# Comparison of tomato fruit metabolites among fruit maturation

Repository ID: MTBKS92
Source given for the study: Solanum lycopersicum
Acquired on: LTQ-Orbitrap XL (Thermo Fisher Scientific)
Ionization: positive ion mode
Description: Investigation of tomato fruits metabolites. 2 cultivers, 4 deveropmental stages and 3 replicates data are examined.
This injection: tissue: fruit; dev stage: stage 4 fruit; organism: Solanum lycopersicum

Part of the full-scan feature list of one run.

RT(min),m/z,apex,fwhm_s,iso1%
1.40,578.266,7.5e4,12,-
1.40,398.202,7.3e4,5,-
1.40,176.055,6.2e4,7,-
1.40,578.415,5.1e4,12,-
1.40,794.002,5.0e4,27,-
1.40,208.064,4.7e4,8,-
1.40,190.107,4.6e4,22,-
1.40,287.980,4.5e4,6,-
1.40,318.191,4.2e4,10,-
1.40,611.287,4.1e4,17,-
1.42,408.186,5.5e5,13,15
1.42,133.099,3.4e5,13,-
1.42,327.072,1.6e5,9,-
1.42,578.426,8.5e4,8,-
1.42,578.444,8.1e4,6,-
1.42,428.213,7.9e4,8,-
1.42,453.171,6.0e4,7,-
1.42,131.750,5.2e4,14,-
1.42,199.278,4.3e4,21,-
1.44,374.108,4.1e5,7,-
1.44,123.044,3.5e5,3,-
1.44,319.150,3.4e5,9,10
1.44,188.055,2.8e5,16,-
1.44,578.239,1.8e5,6,-
1.44,294.155,1.6e5,14,-
1.44,327.078,1.2e5,10,-
1.44,199.291,1.1e5,16,-
1.44,322.107,9.5e4,7,-
1.44,198.502,8.4e4,14,-
1.44,199.287,5.0e4,24,-
1.44,310.059,4.8e4,12,-
1.44,797.182,4.8e4,17,-
1.46,577.984,1.0e5,8,111
1.46,578.058,9.3e4,15,99
1.46,457.080,7.1e4,15,-
1.46,198.503,6.8e4,12,-
1.46,199.215,5.9e4,9,-
1.46,312.165,5.3e4,14,-
1.46,199.378,4.7e4,21,-
1.46,472.239,4.5e4,17,-
1.46,366.133,4.3e4,7,-
1.48,458.166,5.6e5,8,24
1.48,132.095,4.7e5,8,-
1.48,123.044,4.6e5,6,-
1.48,132.108,4.0e5,8,-
1.48,369.129,3.7e5,7,-
1.48,132.093,3.2e5,10,-
1.48,132.092,2.7e5,10,-
1.48,132.111,2.7e5,8,-
1.48,363.155,2.5e5,5,-
1.48,327.088,1.9e5,8,-
1.48,524.198,1.5e5,9,-
1.48,170.045,1.3e5,16,-
1.48,578.177,1.0e5,7,-
1.48,578.078,8.6e4,9,-
1.48,472.249,7.0e4,20,-
1.50,119.049,4.0e5,8,-
1.50,199.296,2.2e5,10,-
1.50,226.011,1.7e5,10,-
1.50,276.144,1.2e5,12,-
1.50,577.937,1.2e5,7,-
1.50,410.159,1.0e5,7,-
1.50,578.114,8.1e4,14,-
1.50,578.225,7.4e4,20,-
1.50,357.166,6.9e4,5,-
1.50,148.047,6.8e4,7,-
1.50,577.996,6.2e4,14,-
1.52,206.102,2.8e5,8,-
1.52,578.135,1.6e5,5,-
1.52,307.186,1.1e5,6,-
1.52,136.072,4.5e4,10,-
1.54,145.050,5.2e5,5,-
1.54,294.118,2.0e5,7,-
1.54,327.084,1.5e5,13,-
1.54,165.059,9.1e4,9,-
1.54,287.980,5.9e4,18,-
1.56,578.101,1.3e5,10,-
1.56,414.176,8.9e4,5,-
1.56,276.108,8.5e4,6,-
1.56,457.073,6.2e4,12,-
1.56,658.184,5.1e4,12,-
1.56,311.001,4.6e4,54,-
1.58,194.085,4.1e5,8,-
1.58,356.137,1.7e5,6,-
1.58,577.956,7.7e4,17,-
1.58,577.865,6.8e4,6,-
1.58,148.080,5.7e4,44,-
1.59,370.153,2.3e5,8,22
1.59,362.086,2.3e5,6,-
1.59,241.155,1.6e5,16,-
1.59,328.125,8.6e4,10,-
1.59,139.050,6.9e4,7,-
1.61,268.109,3.3e5,8,-
1.61,208.100,1.1e5,10,-
1.61,166.072,9.0e4,8,-
1.61,268.119,8.6e4,9,-
1.61,137.059,5.8e4,9,-
1.63,269.101,5.1e5,9,-
1.63,339.155,2.5e5,10,17
1.63,578.084,6.4e4,11,-
1.65,578.125,6.5e4,8,-
1.68,152.057,6.0e5,5,-
1.68,578.255,5.1e4,9,-
1.68,211.133,4.1e4,47,-
1.70,195.088,2.9e5,25,-
1.70,245.006,1.1e5,12,-
1.70,551.196,7.6e4,10,-
1.70,221.095,6.5e4,10,-
1.70,378.081,5.9e4,12,-
1.72,145.050,5.5e5,24,-
1.72,160.076,4.0e5,23,-
1.72,199.299,9.4e4,11,-
1.72,253.128,7.0e4,9,-
1.72,237.087,6.2e4,36,-
1.72,267.097,4.2e4,8,-
1.72,578.307,4.1e4,9,-
1.72,265.023,4.0e4,31,-
1.74,189.039,8.2e4,12,-
1.74,203.082,6.3e4,12,-
1.74,221.092,6.1e4,10,-
1.76,327.069,6.6e4,9,-
1.76,578.296,4.8e4,16,-
1.78,229.155,1.1e5,11,-
1.78,162.058,7.0e4,11,-
1.78,122.027,6.5e4,25,-
1.78,322.107,6.3e4,10,-
1.78,219.027,4.3e4,11,-
1.78,109.101,4.2e4,63,-
1.80,322.055,3.1e5,11,9
1.80,285.096,1.1e5,11,-
1.80,199.301,9.7e4,31,-
1.80,383.145,7.2e4,10,-
1.80,137.046,6.5e4,9,-
1.80,578.369,5.1e4,15,-
1.80,146.053,4.0e4,51,-
1.82,567.191,3.6e5,7,18
1.82,810.415,6.3e4,42,-
1.82,178.053,5.3e4,10,-
1.84,153.054,9.0e4,10,-
1.84,226.057,5.9e4,17,-
1.84,605.146,5.1e4,9,-
1.84,126.066,4.2e4,11,-
1.86,195.088,2.8e5,10,-
1.86,364.197,1.2e5,15,-
1.86,578.164,6.0e4,11,-
1.86,151.061,4.8e4,8,-
1.86,578.357,4.4e4,14,-
1.88,142.009,4.9e5,12,-
1.88,108.081,7.4e4,9,-
1.88,115.075,5.0e4,46,-
1.90,122.096,1.0e5,53,-
1.90,360.129,6.2e4,14,-
1.93,322.150,2.2e5,13,12
1.93,424.145,1.3e5,13,27
1.93,453.187,1.2e5,15,18
1.93,294.118,8.4e4,12,-
1.93,380.155,8.0e4,13,-
1.93,327.099,6.9e4,5,-
1.93,578.226,5.8e4,15,-
1.93,378.139,4.1e4,13,-
1.95,298.150,2.1e5,15,8
1.95,299.074,9.8e4,12,-
1.95,614.229,9.6e4,11,30
1.95,408.186,9.2e4,13,-
1.95,206.102,9.0e4,12,-
1.95,319.079,6.4e4,13,-
1.95,301.050,5.7e4,17,-
1.95,577.875,4.5e4,7,-
1.95,280.995,4.0e4,48,-
1.97,116.071,1.0e5,15,-
1.97,119.070,5.2e4,17,-
2.00,325.113,1.2e5,13,-
2.00,199.097,9.1e4,13,-
2.00,348.129,8.5e4,12,-
2.00,217.107,6.2e4,13,-
2.00,264.087,4.8e4,13,-
2.00,578.011,4.3e4,11,-
2.00,577.858,4.2e4,11,-
2.02,452.176,2.1e5,11,-
2.02,212.092,1.2e5,26,-
2.02,327.093,5.8e4,15,-
2.02,111.080,5.1e4,42,-
2.02,251.034,4.5e4,46,-
2.02,130.048,4.5e4,12,-
2.04,184.060,2.3e5,13,11
2.04,174.076,5.1e4,20,-
2.04,153.127,5.1e4,60,-
2.04,302.069,4.6e4,23,-
2.04,153.091,4.1e4,47,-
2.04,166.050,4.0e4,19,-
2.06,297.118,1.1e5,12,-
2.06,113.133,1.0e5,43,-
2.06,335.074,4.8e4,13,-
2.09,145.050,4.9e5,5,-
2.09,380.149,1.4e5,26,-
2.09,171.102,6.8e4,57,-
2.09,327.088,6.6e4,10,-
2.09,135.065,6.2e4,13,-
2.09,134.987,4.5e4,33,-
2.09,196.091,4.1e4,28,-
2.11,182.985,6.4e4,30,-
2.11,131.070,4.6e4,21,-
2.13,207.050,3.2e5,21,9
2.13,169.086,1.5e5,50,-
2.13,314.145,1.4e5,14,16
2.13,183.102,6.7e4,55,-
2.13,259.129,6.3e4,14,-
2.13,392.288,4.1e4,44,-
2.15,155.107,7.6e4,54,-
2.15,327.094,5.7e4,6,-
2.15,233.092,5.1e4,13,-
2.15,181.122,4.4e4,47,-
2.17,120.081,5.9e5,5,-
2.17,189.039,1.3e5,18,-
2.17,245.006,8.5e4,19,-
2.19,224.076,1.7e5,19,12
2.19,161.044,1.1e5,18,-
2.19,342.139,7.7e4,15,-
2.19,130.526,7.5e4,19,-
2.19,187.097,6.5e4,45,-
2.19,286.140,6.2e4,20,-
2.21,130.048,4.4e4,13,-
2.21,304.139,4.0e4,18,-
2.23,143.034,1.1e5,24,-
2.23,327.084,6.9e4,6,-
2.23,157.086,5.7e4,56,-
2.23,113.060,5.6e4,46,-
2.23,215.128,4.8e4,50,-
2.23,139.075,4.4e4,32,-
2.25,145.050,5.1e5,48,-
2.25,127.039,4.1e5,9,-
2.25,128.071,3.9e5,100,-
2.25,327.079,7.8e4,15,-
2.27,147.076,5.9e5,6,-
2.27,158.003,2.8e5,49,-
2.27,141.959,1.6e5,48,-
2.27,103.112,1.6e5,54,-
2.27,247.129,1.2e5,12,-
2.27,309.004,5.3e4,58,-
2.27,227.128,4.5e4,53,-
2.27,213.148,4.0e4,44,-
2.29,538.127,2.6e5,15,18
2.29,540.143,1.1e5,13,-
2.32,154.050,4.2e4,16,-
2.33,208.100,1.6e5,21,-
2.33,131.049,1.2e5,5,-
2.35,103.054,1.4e5,6,-
2.35,327.095,9.1e4,13,-
2.35,169.134,5.1e4,8,-
2.37,191.074,7.7e4,19,-
2.39,578.082,4.9e4,16,-
2.43,166.102,3.5e5,5,-
2.43,166.102,3.4e5,14,-
2.43,578.205,1.0e5,11,-
2.43,104.058,1.0e5,15,-
2.43,166.303,6.9e4,15,-
2.43,165.868,5.4e4,13,-
2.43,204.042,5.0e4,8,-
2.45,166.094,6.0e5,19,-
2.45,166.115,2.5e5,6,-
2.45,166.057,2.3e5,12,-
2.45,166.109,2.3e5,10,-
2.45,327.115,1.9e5,7,-
2.45,327.110,1.7e5,8,-
2.45,190.063,1.6e5,18,-
2.45,190.075,1.4e5,19,-
2.45,190.083,1.3e5,18,-
2.45,166.334,1.2e5,6,-
2.45,190.107,1.1e5,16,-
2.45,578.160,1.0e5,11,-
2.45,190.031,1.0e5,17,-
2.45,578.122,1.0e5,7,-
2.45,198.507,9.9e4,18,-
2.45,446.202,9.1e4,21,-
2.45,457.056,8.2e4,13,-
2.45,190.027,8.1e4,18,-
2.45,578.172,7.1e4,19,-
2.45,129.127,6.7e4,42,-
2.45,199.285,4.7e4,21,-
2.45,190.120,4.5e4,7,-
2.47,148.076,4.7e5,7,16
2.47,327.104,2.0e5,5,-
2.47,190.055,1.5e5,19,-
2.47,577.941,1.4e5,7,-
2.47,577.980,9.5e4,20,-
2.47,578.043,8.5e4,19,-
2.47,198.510,7.9e4,6,-
2.47,166.319,6.9e4,16,-
2.47,166.345,6.2e4,15,-
2.47,794.022,5.7e4,18,-
2.47,508.202,5.6e4,24,-
2.47,190.015,5.5e4,17,-
2.47,165.808,4.8e4,14,-
2.47,190.011,4.2e4,18,-
2.47,165.853,4.1e4,12,-
2.49,166.074,6.0e5,10,10
2.49,190.050,1.7e5,19,-
2.49,577.927,1.6e5,9,-
2.49,578.017,1.5e5,11,-
2.49,578.105,7.5e4,12,-
2.49,266.011,6.4e4,21,-
2.49,520.202,5.4e4,18,-
2.51,327.100,2.3e5,7,-
2.51,190.043,1.3e5,17,-
2.51,190.039,1.2e5,18,-
2.51,578.026,1.2e5,14,-
2.51,577.861,1.1e5,11,-
2.51,577.915,1.1e5,12,-
2.51,166.584,9.6e4,16,-
2.51,578.073,9.4e4,12,-
2.51,577.824,9.2e4,10,-
2.51,190.090,8.0e4,19,-
2.51,190.019,5.9e4,17,-
2.51,190.100,5.2e4,18,-
2.51,190.109,4.9e4,12,-
2.51,166.339,4.7e4,13,-
2.51,165.848,4.3e4,7,-
2.54,199.303,2.7e5,12,-
2.54,166.334,1.5e5,5,-
2.54,209.092,1.5e5,18,-
2.54,190.047,1.4e5,21,-
2.54,190.071,1.3e5,22,-
2.54,577.956,1.2e5,15,-
2.54,190.035,1.2e5,17,-
2.54,550.164,1.2e5,11,-
2.54,685.281,1.1e5,14,-
2.54,577.848,1.0e5,10,-
2.54,577.881,1.0e5,11,-
2.54,118.065,9.9e4,13,-
2.54,198.503,9.9e4,17,-
2.54,165.838,9.9e4,15,-
2.54,190.093,8.0e4,18,-
2.54,369.112,7.9e4,16,-
2.54,166.366,7.7e4,12,-
2.54,199.307,7.5e4,11,-
2.54,190.023,7.4e4,18,-
2.54,190.097,7.2e4,18,-
2.54,199.384,6.8e4,13,-
2.54,199.294,6.6e4,18,-
2.54,199.221,6.3e4,19,-
2.54,346.150,6.2e4,23,-
2.54,166.327,5.8e4,17,-
2.54,658.166,5.8e4,12,-
2.54,797.209,5.5e4,19,-
2.54,335.799,5.5e4,12,-
2.54,199.315,5.4e4,13,-
2.54,518.213,4.7e4,6,-
2.54,189.987,4.1e4,19,-
2.54,199.281,4.0e4,21,-
2.54,190.007,4.0e4,21,-
2.56,327.085,2.1e5,6,-
2.56,190.059,1.6e5,17,-
2.56,190.067,1.6e5,19,-
2.56,190.079,1.3e5,18,-
2.56,577.721,1.3e5,7,-
2.56,190.052,1.3e5,18,-
2.56,534.191,1.1e5,7,-
2.56,199.297,1.1e5,15,-
2.56,190.087,1.1e5,17,-
2.56,165.590,1.0e5,15,-
2.56,577.778,8.8e4,10,61
2.56,577.631,8.3e4,6,97
2.56,508.185,7.3e4,17,-
2.56,680.035,7.1e4,17,-
2.56,119.066,6.5e4,9,-
2.56,147.041,6.1e4,17,-
2.56,166.313,5.7e4,15,-
2.56,199.319,5.4e4,19,-
2.56,138.091,5.3e4,21,-
2.56,166.307,4.9e4,9,-
2.56,166.310,4.7e4,18,-
2.56,190.128,4.3e4,12,-
2.56,198.495,4.1e4,10,-
2.56,504.171,4.0e4,16,-
2.58,166.071,3.8e5,15,-
2.58,166.108,3.0e5,9,-
2.58,166.065,2.6e5,16,-
2.58,199.300,2.0e5,12,-
2.58,166.121,2.0e5,6,-
2.58,166.051,1.9e5,9,-
2.58,166.118,1.8e5,16,-
2.58,107.049,1.7e5,16,-
2.58,166.131,1.7e5,12,-
2.58,166.047,1.6e5,17,-
2.58,166.137,1.6e5,14,-
2.58,166.335,1.5e5,11,-
2.58,166.036,1.4e5,15,-
2.58,577.744,1.0e5,10,-
2.58,577.730,9.9e4,7,72
2.58,577.772,8.6e4,15,-
2.58,472.248,8.2e4,18,-
2.58,346.956,6.2e4,22,-
2.58,198.516,6.0e4,16,-
2.58,166.315,4.8e4,16,-
2.60,120.084,4.2e5,8,-
2.60,327.087,1.5e5,12,-
2.60,577.793,8.8e4,10,-
2.60,285.083,8.4e4,17,-
2.60,198.504,7.9e4,11,-
2.60,432.223,5.4e4,22,-
